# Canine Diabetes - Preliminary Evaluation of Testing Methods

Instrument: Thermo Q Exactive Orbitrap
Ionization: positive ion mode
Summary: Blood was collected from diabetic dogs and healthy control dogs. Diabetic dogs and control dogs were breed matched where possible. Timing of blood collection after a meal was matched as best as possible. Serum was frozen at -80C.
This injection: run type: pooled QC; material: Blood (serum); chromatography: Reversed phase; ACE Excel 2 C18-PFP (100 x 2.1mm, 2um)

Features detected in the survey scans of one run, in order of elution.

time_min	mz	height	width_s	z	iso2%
3.41	166.986	2.5e5	60	-	-
3.41	164.948	2.1e5	63	-	-
3.42	146.081	3.6e5	7	1	-
3.43	105.003	2.7e5	66	-	-
3.57	70.013	3.8e5	1	-	-
3.57	263.106	2.4e5	5	-	-
3.57	111.048	4.6e5	8	-	-
3.58	92.536	4.1e5	4	-	-
3.58	102.043	2.8e5	8	-	-
3.59	282.119	1.3e6	5	1	-
3.59	122.556	4.2e5	8	-	-
3.59	203.020	2.9e5	7	-	-
3.59	248.080	2.8e5	6	-	-
3.60	145.079	3.2e5	5	-	-
3.60	309.099	1.5e6	4	1	9
3.60	133.571	8.5e5	5	-	-
3.60	253.138	7.0e5	4	1	-
3.60	233.132	5.4e5	4	1	-
3.60	195.060	5.2e5	7	-	-
3.60	230.069	5.0e5	6	-	-
3.60	263.093	4.9e5	4	1	-
3.60	124.566	4.1e5	5	-	-
3.60	235.048	3.8e5	6	1	-
3.60	221.059	3.8e5	7	1	-
3.60	249.075	3.5e5	6	1	-
3.60	246.042	3.2e5	7	-	-
3.60	153.583	3.0e5	5	-	-
3.60	122.117	2.7e5	5	-	-
3.61	70.073	3.9e5	5	-	-
3.61	277.149	3.4e5	5	1	-
3.61	173.066	3.6e5	7	-	-
3.63	113.551	2.8e5	9	-	-
3.64	92.536	4.2e5	4	-	-
3.64	169.047	2.4e5	6	1	-
3.69	101.060	5.5e5	8	1	-
3.71	129.055	5.1e5	6	-	-
3.77	144.065	2.1e5	6	1	-
3.79	221.092	2.7e5	5	1	-
3.97	136.953	1.0e6	123	-	-
4.03	141.052	7.9e5	5	1	-
4.04	119.070	2.6e5	5	-	-
4.04	203.022	2.3e5	5	1	-
4.04	148.097	3.4e5	7	1	-
4.04	108.531	2.6e5	5	-	-
4.04	120.039	3.3e5	5	-	-
4.07	153.052	3.4e5	5	-	-
4.17	262.037	3.0e5	7	-	-
4.18	99.044	4.3e5	9	1	-
4.21	151.096	4.6e5	6	1	-
4.22	173.078	1.1e6	6	1	-
4.33	145.049	3.3e5	6	1	-
4.34	177.102	5.4e5	9	1	-
4.35	203.139	3.4e5	6	-	-
4.51	99.003	3.8e5	124	-	-
4.52	226.104	5.2e5	9	-	-
4.52	85.028	2.7e5	15	-	-
4.55	83.060	5.0e5	14	1	-
4.64	124.526	2.5e5	6	-	-
4.67	115.039	8.4e5	6	-	-
4.67	115.520	2.6e5	5	-	-
4.74	152.997	2.3e5	121	-	-
4.75	125.002	2.7e5	121	-	-
4.86	175.047	1.1e6	8	-	-
4.89	140.068	1.3e6	33	-	-
4.92	122.058	1.1e6	13	-	-
5.01	160.097	2.6e5	9	-	-
5.15	116.966	5.2e5	121	-	-
5.19	189.123	4.6e5	7	1	-
5.24	126.998	4.4e5	124	-	-
5.26	84.960	1.8e6	124	-	-
5.32	148.976	1.4e6	119	-	-
5.32	120.981	1.4e6	119	-	-
5.32	130.965	9.7e5	121	-	-
5.32	166.986	3.0e5	115	-	-
5.32	164.948	2.1e5	120	-	-
5.37	105.003	3.0e5	121	-	-
5.37	83.022	4.3e5	141	-	-
5.46	184.060	2.7e5	7	1	-
5.59	128.019	5.0e5	135	-	-
5.59	152.070	4.3e5	7	-	-
5.79	122.019	5.7e5	155	-	-
5.82	120.024	4.0e5	172	1	-
5.83	169.097	2.9e5	5	1	-
5.85	247.128	2.9e5	5	-	-
5.87	150.014	6.0e5	83	-	-
5.91	157.170	6.9e5	5	1	-
5.91	140.143	2.8e5	4	1	9
5.91	431.387	6.8e5	5	-	-
5.91	433.384	2.4e5	5	1	-
5.93	130.008	3.3e5	80	-	-
5.94	129.044	7.6e5	5	-	-
5.94	120.039	2.4e5	5	-	-
5.98	189.123	5.7e5	3	1	-
5.98	200.128	2.4e5	2	1	-
6.03	158.003	6.4e5	82	-	-
6.09	82.537	6.4e5	30	-	-
6.09	125.071	2.3e5	4	1	-
6.09	137.046	9.7e5	2	1	-
6.09	269.087	5.0e5	2	1	-
6.10	152.128	2.9e5	3	-	-
6.10	135.101	2.5e5	3	1	-
6.10	248.149	2.4e5	2	1	-
6.10	117.091	2.2e5	3	-	-
6.10	116.546	2.8e5	3	-	-
6.11	113.964	6.5e5	222	-	-
6.13	251.105	2.3e5	3	1	-
6.15	99.014	2.3e5	4	-	-
6.18	144.102	3.8e5	4	1	-
6.18	171.112	8.7e5	4	1	-
6.18	183.051	7.1e5	2	1	-
6.18	171.065	2.9e5	3	1	-
6.20	241.154	8.0e5	5	-	-
6.21	98.984	3.4e5	310	-	-
6.21	180.101	3.1e5	2	1	-
6.21	162.998	4.5e5	106	-	-
6.22	99.014	3.2e5	3	-	-
6.22	89.507	6.3e5	8	-	-
6.23	90.055	4.3e5	32	-	-
6.23	132.003	3.5e5	105	-	-
6.23	165.859	3.0e5	2	-	-
6.23	82.022	2.7e5	12	-	-
6.23	77.038	6.9e5	1	-	-
6.23	151.035	2.9e5	80	-	-
6.23	186.956	2.8e5	111	-	-
6.24	171.102	1.2e6	3	-	-
6.24	79.054	3.6e5	3	-	-
6.24	107.049	9.2e5	3	1	-
6.24	91.053	5.0e5	3	-	-
6.24	165.862	3.9e5	2	-	-
6.24	210.050	3.6e5	3	-	-
6.24	104.062	2.6e5	3	-	-
6.24	121.077	2.2e5	3	-	-
6.24	263.105	6.4e5	2	1	-
6.24	111.541	2.4e5	6	-	-
6.25	70.012	1.4e6	177	-	-
6.25	250.038	9.5e5	3	-	-
6.26	171.064	3.9e5	2	-	-
6.26	166.309	3.5e5	2	-	-
6.26	211.057	5.5e5	2	-	-
6.27	165.859	2.9e5	1	-	-
6.27	102.128	7.3e5	13	-	-
6.29	100.033	5.1e5	127	-	-
6.29	118.123	4.6e5	6	1	-
6.32	161.597	8.0e5	2	2	-
6.32	204.041	6.9e5	2	-	-
6.32	328.102	6.3e5	2	1	-
6.32	183.528	2.9e5	2	2	-
6.33	345.128	5.9e5	2	1	-
6.33	350.084	2.3e5	2	1	-
6.33	82.537	6.6e5	82	-	-
6.34	99.014	2.7e5	10	-	-
6.34	169.097	8.0e5	2	1	-
6.36	167.056	1.8e6	2	1	-
6.39	212.091	5.5e5	2	1	-
6.44	135.101	5.5e5	4	1	-
6.44	117.091	5.3e5	2	-	-
6.45	144.102	8.4e5	2	1	-
6.45	152.128	5.5e5	4	1	-
6.45	185.626	2.5e5	5	2	-
6.45	146.117	6.0e5	3	1	-
6.46	219.133	5.8e5	3	1	-
6.46	123.080	3.0e5	9	-	-
6.46	219.079	2.9e5	4	-	-
6.48	116.546	4.5e5	4	-	-
6.48	128.054	2.9e5	4	-	-
6.48	229.639	2.4e5	4	2	-
6.48	192.065	1.0e6	2	1	-
6.48	136.076	3.1e5	3	1	-
6.50	202.143	3.4e5	2	1	-
6.50	184.040	2.6e5	2	-	-
6.51	254.161	2.2e5	2	-	-
6.53	188.091	5.9e5	2	1	-
6.53	171.064	2.2e5	5	-	-
6.54	193.047	9.1e5	3	1	-
6.54	216.123	4.4e5	3	1	-
6.54	167.056	1.7e6	2	1	-
6.55	170.044	7.7e5	3	1	-
6.58	187.094	9.0e5	2	1	-
6.58	165.112	2.6e5	2	1	-
6.60	246.144	2.6e5	2	1	-
6.61	194.117	1.5e6	13	-	-
6.62	171.112	1.7e6	3	1	-
6.62	144.102	7.9e5	3	1	-
6.62	100.029	3.5e5	83	-	-
6.62	220.117	1.8e6	2	1	1
6.62	150.049	3.0e5	2	2	-
6.62	125.107	2.3e5	3	1	-
6.63	127.075	1.1e6	2	1	-
6.63	167.068	5.1e5	3	1	-
6.63	145.086	4.7e5	2	1	-
6.63	162.112	2.3e5	2	-	-
6.63	133.046	2.2e5	2	-	-
6.63	158.081	1.5e6	7	1	-
6.63	219.711	1.1e6	8	2	-
6.63	276.143	2.8e5	2	1	-
6.64	134.045	2.5e5	2	-	-
6.64	82.022	2.6e5	24	-	-
6.65	240.180	1.3e6	2	1	-
6.65	212.149	6.2e5	2	1	-
6.65	143.039	4.4e5	103	-	-
